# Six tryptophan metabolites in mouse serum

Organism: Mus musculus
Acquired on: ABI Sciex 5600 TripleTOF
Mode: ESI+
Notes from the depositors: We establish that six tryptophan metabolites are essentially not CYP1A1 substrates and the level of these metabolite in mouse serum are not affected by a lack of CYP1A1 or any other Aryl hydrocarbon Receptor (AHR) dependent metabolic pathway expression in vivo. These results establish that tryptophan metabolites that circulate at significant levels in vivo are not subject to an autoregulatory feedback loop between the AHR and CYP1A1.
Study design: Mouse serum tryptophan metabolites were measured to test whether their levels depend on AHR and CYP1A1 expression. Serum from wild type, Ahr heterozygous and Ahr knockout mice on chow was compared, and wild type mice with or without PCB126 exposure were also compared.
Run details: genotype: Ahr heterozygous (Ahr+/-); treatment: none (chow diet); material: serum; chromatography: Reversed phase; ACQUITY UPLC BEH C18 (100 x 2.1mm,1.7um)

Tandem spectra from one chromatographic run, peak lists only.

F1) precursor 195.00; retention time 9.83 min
(75.042,18%)
(77.037,18%)
(81.068,71%)
(121.030,46%)
(121.063,34%)
(136.045,37%)
(159.117,13%)
(163.081,100%)
(165.066,68%)
(177.087,28%)
(180.097,42%)

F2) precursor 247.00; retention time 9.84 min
(95.085,16%)
(97.101,8%)
(125.090,7%)
(129.071,9%)
(143.071,25%)
(163.074,8%)
(163.082,16%)
(171.106,22%)
(229.141,100%)

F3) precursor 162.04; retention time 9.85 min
(70.062,4%)
(70.066,3%)
(73.028,100%)
(116.071,42%)
(119.044,6%)

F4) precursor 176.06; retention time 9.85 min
(150.049,10%)
(176.058,100%)

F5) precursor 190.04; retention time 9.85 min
(190.078,100%)
(190.134,27%)

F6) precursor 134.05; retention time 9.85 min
(73.028,100%)

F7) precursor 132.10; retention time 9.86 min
(71.927,25%)
(72.937,88%)
(73.936,100%)

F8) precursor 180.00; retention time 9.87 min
(162.024,100%)

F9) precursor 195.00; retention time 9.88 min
(67.055,22%)
(77.045,64%)
(91.052,43%)
(91.060,17%)
(121.063,50%)
(121.101,40%)
(135.047,95%)
(136.049,32%)
(137.098,32%)
(149.093,100%)
(163.071,46%)
(167.085,12%)
(177.080,48%)

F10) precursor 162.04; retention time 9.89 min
(70.062,11%)
(73.028,100%)
(116.070,44%)
(144.061,2%)

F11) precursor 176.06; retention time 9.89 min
(150.045,62%)
(176.062,100%)

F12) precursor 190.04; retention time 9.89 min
(189.059,100%)

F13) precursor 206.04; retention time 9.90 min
(73.030,100%)

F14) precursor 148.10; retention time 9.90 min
(117.056,100%)

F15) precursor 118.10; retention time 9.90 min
(55.933,6%)
(56.049,4%)
(58.065,100%)
(59.073,31%)
(71.927,5%)
(72.936,18%)
(89.938,8%)

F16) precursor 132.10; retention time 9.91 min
(62.929,100%)
(71.929,49%)
(72.927,49%)
(72.939,49%)
(72.944,25%)
(73.939,87%)
(90.903,55%)
(90.937,55%)
(113.955,10%)

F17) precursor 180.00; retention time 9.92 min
(82.958,100%)

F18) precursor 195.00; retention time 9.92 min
(67.055,5%)
(77.042,16%)
(95.050,6%)
(95.083,6%)
(108.051,20%)
(121.069,28%)
(137.095,22%)
(139.074,15%)
(152.066,31%)
(159.119,40%)
(163.078,100%)
(166.081,8%)
(177.161,17%)

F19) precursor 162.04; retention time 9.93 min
(70.068,22%)
(73.029,100%)
(116.071,53%)
(134.074,9%)
(144.067,5%)
(146.098,2%)

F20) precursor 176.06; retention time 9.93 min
(176.071,100%)
(176.084,40%)
(176.126,60%)
(176.135,30%)

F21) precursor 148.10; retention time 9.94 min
(148.036,25%)
(148.046,100%)
(148.087,75%)

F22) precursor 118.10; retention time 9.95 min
(55.932,5%)
(58.064,100%)
(59.072,29%)
(71.929,9%)
(72.937,16%)
(76.931,3%)
(89.940,11%)

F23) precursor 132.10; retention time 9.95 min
(55.933,44%)
(62.927,100%)
(62.984,15%)
(71.927,33%)
(72.933,75%)
(72.940,50%)
(73.938,67%)
(90.898,18%)

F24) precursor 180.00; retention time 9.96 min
(180.087,60%)
(180.095,100%)

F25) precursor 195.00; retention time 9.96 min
(67.053,100%)
(91.056,15%)
(149.060,75%)
(152.057,56%)
(163.033,19%)
(163.075,29%)
(165.062,20%)
(165.073,59%)
(167.068,59%)
(167.087,89%)
(177.122,20%)
(178.076,20%)

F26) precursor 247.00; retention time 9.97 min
(55.052,4%)
(81.069,3%)
(83.084,9%)
(97.100,20%)
(125.098,13%)
(143.073,2%)
(143.105,2%)
(145.089,2%)
(171.100,9%)
(187.149,2%)
(201.136,3%)
(211.150,8%)
(229.144,100%)
(229.168,8%)

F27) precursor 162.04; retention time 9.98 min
(70.065,1%)
(73.028,100%)
(116.070,33%)
(144.066,23%)

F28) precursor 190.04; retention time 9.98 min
(189.061,100%)
(190.076,50%)

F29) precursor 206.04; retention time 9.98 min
(160.091,100%)

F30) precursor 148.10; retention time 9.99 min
(130.025,100%)

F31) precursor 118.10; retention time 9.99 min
(55.933,9%)
(56.049,2%)
(58.064,100%)
(58.893,1%)
(58.933,2%)
(59.074,23%)
(71.929,11%)
(72.936,28%)
(76.929,4%)
(89.940,8%)

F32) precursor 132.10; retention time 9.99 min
(62.928,26%)
(63.928,7%)
(71.927,49%)
(72.936,100%)
(73.936,21%)
(86.099,8%)
(89.940,16%)
(90.943,24%)
(113.956,36%)

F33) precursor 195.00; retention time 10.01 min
(77.036,18%)
(81.065,25%)
(91.058,39%)
(93.075,13%)
(107.085,14%)
(123.084,11%)
(135.116,85%)
(149.092,25%)
(149.129,33%)
(151.077,25%)
(163.078,100%)
(165.064,26%)
(177.090,27%)
(179.085,73%)

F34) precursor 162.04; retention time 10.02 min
(70.070,26%)
(72.043,3%)
(73.028,100%)
(116.062,5%)
(116.070,23%)
(144.064,7%)

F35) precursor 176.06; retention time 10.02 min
(130.065,100%)

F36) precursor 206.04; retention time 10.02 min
(73.029,100%)

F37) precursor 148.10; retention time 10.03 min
(130.029,100%)

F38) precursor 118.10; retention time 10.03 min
(55.933,13%)
(56.051,3%)
(58.065,100%)
(59.073,29%)
(71.928,15%)
(72.085,3%)
(72.936,25%)
(89.940,5%)

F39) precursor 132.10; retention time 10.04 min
(62.929,77%)
(71.929,32%)
(72.928,22%)
(72.937,100%)
(73.936,44%)
(89.938,54%)
(90.903,91%)
(90.940,36%)
(103.953,39%)

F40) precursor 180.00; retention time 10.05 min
(178.071,100%)

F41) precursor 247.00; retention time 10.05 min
(55.057,15%)
(67.055,3%)
(79.052,5%)
(97.097,4%)
(107.088,17%)
(125.092,25%)
(125.105,10%)
(143.101,19%)
(143.109,4%)
(168.087,9%)
(171.097,10%)
(171.117,19%)
(229.144,100%)
(229.175,14%)

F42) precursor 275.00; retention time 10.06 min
(91.054,26%)
(113.981,37%)
(117.064,21%)
(129.068,22%)
(144.042,83%)
(146.051,27%)
(159.115,37%)
(177.927,66%)
(179.941,100%)
(197.138,28%)
(229.167,52%)
(235.000,53%)
(257.009,55%)
(266.091,24%)

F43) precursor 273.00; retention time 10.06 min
(89.037,2%)
(105.078,2%)
(111.983,13%)
(116.048,13%)
(129.065,1%)
(129.993,3%)
(144.043,100%)
(147.117,1%)
(159.071,1%)
(179.097,2%)
(255.018,12%)

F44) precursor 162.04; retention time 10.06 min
(70.069,18%)
(72.935,5%)
(73.028,100%)
(116.071,28%)

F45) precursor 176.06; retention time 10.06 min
(176.069,100%)
(176.083,67%)
(176.130,22%)
(176.143,67%)

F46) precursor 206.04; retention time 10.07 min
(117.051,100%)

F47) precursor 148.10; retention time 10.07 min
(61.928,100%)

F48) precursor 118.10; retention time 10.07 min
(55.932,7%)
(58.064,100%)
(59.073,28%)
(71.928,19%)
(72.936,35%)
(76.932,2%)
(89.939,6%)

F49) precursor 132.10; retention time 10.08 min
(56.934,23%)
(62.928,80%)
(71.930,20%)
(72.936,88%)
(73.935,100%)
(86.096,7%)
(89.935,7%)
(90.902,85%)
(90.939,22%)
(103.953,40%)

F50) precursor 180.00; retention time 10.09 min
(152.062,100%)

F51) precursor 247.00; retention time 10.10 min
(83.085,17%)
(91.052,9%)
(97.102,12%)
(105.072,14%)
(117.071,10%)
(125.097,10%)
(135.084,11%)
(143.071,15%)
(171.108,48%)
(173.093,12%)
(201.032,17%)
(201.164,19%)
(229.086,14%)
(229.146,100%)

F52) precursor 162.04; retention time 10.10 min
(70.066,21%)
(73.028,100%)
(98.959,6%)
(116.068,52%)

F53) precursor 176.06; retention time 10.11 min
(176.066,100%)

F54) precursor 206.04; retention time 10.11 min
(160.090,100%)

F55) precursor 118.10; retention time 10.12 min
(55.934,10%)
(56.046,4%)
(58.065,100%)
(59.073,22%)
(71.929,16%)
(72.937,38%)
(76.933,2%)
(89.937,12%)

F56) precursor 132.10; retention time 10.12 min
(55.934,15%)
(62.927,10%)
(71.929,13%)
(72.933,35%)
(72.940,13%)
(73.937,72%)
(86.101,10%)
(90.903,100%)
(90.940,10%)

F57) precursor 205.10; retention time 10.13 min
(129.067,62%)
(130.924,21%)
(149.018,67%)
(149.026,45%)
(187.075,100%)

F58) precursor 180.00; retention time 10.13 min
(180.109,100%)

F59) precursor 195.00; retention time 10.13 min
(67.054,32%)
(77.040,13%)
(79.053,5%)
(93.066,6%)
(105.067,18%)
(123.083,46%)
(135.082,21%)
(149.057,29%)
(159.077,30%)
(163.075,100%)
(165.067,35%)
(192.900,17%)

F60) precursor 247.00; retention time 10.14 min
(69.071,6%)
(91.055,9%)
(97.099,5%)
(107.079,2%)
(124.088,10%)
(125.059,3%)
(125.096,27%)
(143.105,11%)
(153.091,3%)
(163.110,6%)
(171.104,9%)
(171.118,12%)
(229.117,4%)
(229.142,100%)

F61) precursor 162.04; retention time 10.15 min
(68.053,2%)
(70.064,8%)
(73.028,100%)
(116.068,63%)

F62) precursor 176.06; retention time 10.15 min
(176.067,100%)

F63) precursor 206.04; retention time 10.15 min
(73.027,90%)
(160.045,100%)

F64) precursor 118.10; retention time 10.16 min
(55.934,13%)
(58.066,100%)
(59.072,28%)
(59.929,4%)
(61.928,3%)
(71.928,24%)
(72.937,51%)
(76.925,2%)
(76.933,2%)
(89.938,24%)

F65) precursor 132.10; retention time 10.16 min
(55.936,8%)
(62.931,30%)
(71.928,36%)
(72.935,100%)
(86.093,14%)
(90.902,96%)
(90.942,39%)
(113.962,16%)

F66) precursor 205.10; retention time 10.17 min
(121.065,100%)

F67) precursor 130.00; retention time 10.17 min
(84.078,100%)

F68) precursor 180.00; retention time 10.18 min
(80.051,94%)
(120.076,57%)
(162.087,100%)

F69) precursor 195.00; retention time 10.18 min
(77.041,16%)
(91.053,17%)
(93.069,23%)
(95.048,18%)
(109.070,25%)
(125.037,54%)
(137.040,7%)
(139.047,21%)
(152.085,15%)
(159.118,23%)
(163.080,100%)
(165.067,15%)
(167.070,58%)
(177.127,16%)

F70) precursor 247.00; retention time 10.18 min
(55.057,3%)
(69.070,6%)
(125.097,4%)
(131.085,7%)
(153.088,14%)
(171.111,5%)
(171.139,5%)
(183.117,26%)
(187.139,5%)
(201.090,5%)
(229.086,3%)
(229.147,100%)
(229.169,13%)
(229.185,48%)

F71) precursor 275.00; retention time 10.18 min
(71.955,12%)
(72.939,8%)
(105.068,7%)
(119.088,21%)
(126.019,11%)
(129.072,11%)
(135.120,22%)
(143.086,9%)
(171.100,25%)
(179.940,100%)
(217.097,7%)
(221.952,29%)
(252.056,15%)

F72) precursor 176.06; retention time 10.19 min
(150.049,69%)
(176.060,100%)

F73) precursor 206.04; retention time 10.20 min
(73.028,68%)
(160.074,100%)

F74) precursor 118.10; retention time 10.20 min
(55.934,17%)
(56.051,2%)
(58.065,100%)
(59.073,31%)
(71.929,21%)
(72.937,52%)
(89.941,16%)

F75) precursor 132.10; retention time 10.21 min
(55.935,18%)
(61.924,5%)
(62.929,60%)
(71.931,38%)
(72.935,51%)
(73.941,31%)
(86.098,11%)
(89.935,28%)
(90.903,100%)
(90.938,62%)
(113.954,28%)
(113.960,25%)

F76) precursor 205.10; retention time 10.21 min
(105.064,48%)
(107.083,48%)
(127.060,26%)
(149.023,85%)
(159.114,88%)
(177.128,93%)
(205.098,100%)

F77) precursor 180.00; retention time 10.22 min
(134.092,92%)
(159.068,100%)

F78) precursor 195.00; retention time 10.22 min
(57.069,32%)
(64.979,20%)
(83.087,17%)
(95.048,27%)
(107.053,25%)
(121.043,27%)
(125.035,68%)
(135.047,28%)
(139.051,100%)
(144.093,29%)
(153.059,34%)
(163.076,54%)
(165.069,31%)
(177.088,32%)

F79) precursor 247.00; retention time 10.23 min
(55.053,6%)
(97.101,25%)
(119.084,4%)
(125.100,13%)
(128.058,3%)
(135.116,6%)
(145.099,10%)
(153.128,37%)
(171.102,24%)
(201.085,4%)
(203.100,11%)
(229.145,100%)
(229.178,36%)

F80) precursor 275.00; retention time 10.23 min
(105.067,59%)
(126.021,88%)
(131.088,35%)
(133.101,44%)
(147.114,37%)
(177.925,56%)
(178.932,41%)
(179.938,100%)
(182.026,41%)
(221.946,57%)
(229.074,47%)
(233.955,35%)
(257.151,37%)
(261.983,50%)

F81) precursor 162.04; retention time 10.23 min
(70.063,7%)
(72.042,7%)
(73.028,100%)
(79.053,6%)
(116.068,52%)
(146.106,10%)

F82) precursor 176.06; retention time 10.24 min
(80.054,100%)
(176.057,49%)

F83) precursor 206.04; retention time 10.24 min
(206.104,100%)

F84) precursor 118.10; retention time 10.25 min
(55.934,13%)
(55.938,2%)
(56.046,1%)
(56.939,1%)
(58.065,100%)
(59.072,24%)
(59.932,3%)
(71.929,24%)
(72.936,34%)
(76.929,2%)
(89.937,12%)

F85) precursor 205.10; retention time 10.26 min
(91.053,14%)
(123.080,25%)
(130.920,9%)
(132.078,35%)
(145.095,9%)
(149.019,28%)
(149.029,28%)
(159.119,100%)

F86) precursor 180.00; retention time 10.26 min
(73.029,64%)
(80.049,100%)

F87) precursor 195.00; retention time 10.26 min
(67.051,8%)
(79.057,18%)
(81.067,9%)
(91.053,20%)
(105.070,18%)
(125.032,100%)
(133.063,53%)
(136.048,24%)
(137.057,18%)
(137.097,24%)
(139.076,24%)
(163.073,13%)
(167.088,59%)
(177.103,14%)

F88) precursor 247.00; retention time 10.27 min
(70.066,28%)
(71.063,18%)
(88.076,34%)
(106.085,37%)
(107.088,20%)
(125.094,21%)
(171.105,16%)
(229.141,100%)
(229.236,92%)

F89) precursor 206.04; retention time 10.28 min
(73.030,68%)
(118.066,86%)
(160.087,100%)

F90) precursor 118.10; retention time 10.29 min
(55.932,19%)
(58.064,100%)
(59.072,32%)
(61.924,3%)
(71.928,23%)
(72.937,53%)
(76.931,4%)
(89.938,16%)

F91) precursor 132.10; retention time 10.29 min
(55.933,20%)
(56.936,25%)
(62.930,29%)
(71.927,59%)
(72.933,52%)
(72.939,28%)
(73.936,100%)
(86.062,6%)
(86.096,28%)
(89.942,28%)
(90.902,44%)
(90.908,6%)
(90.939,79%)
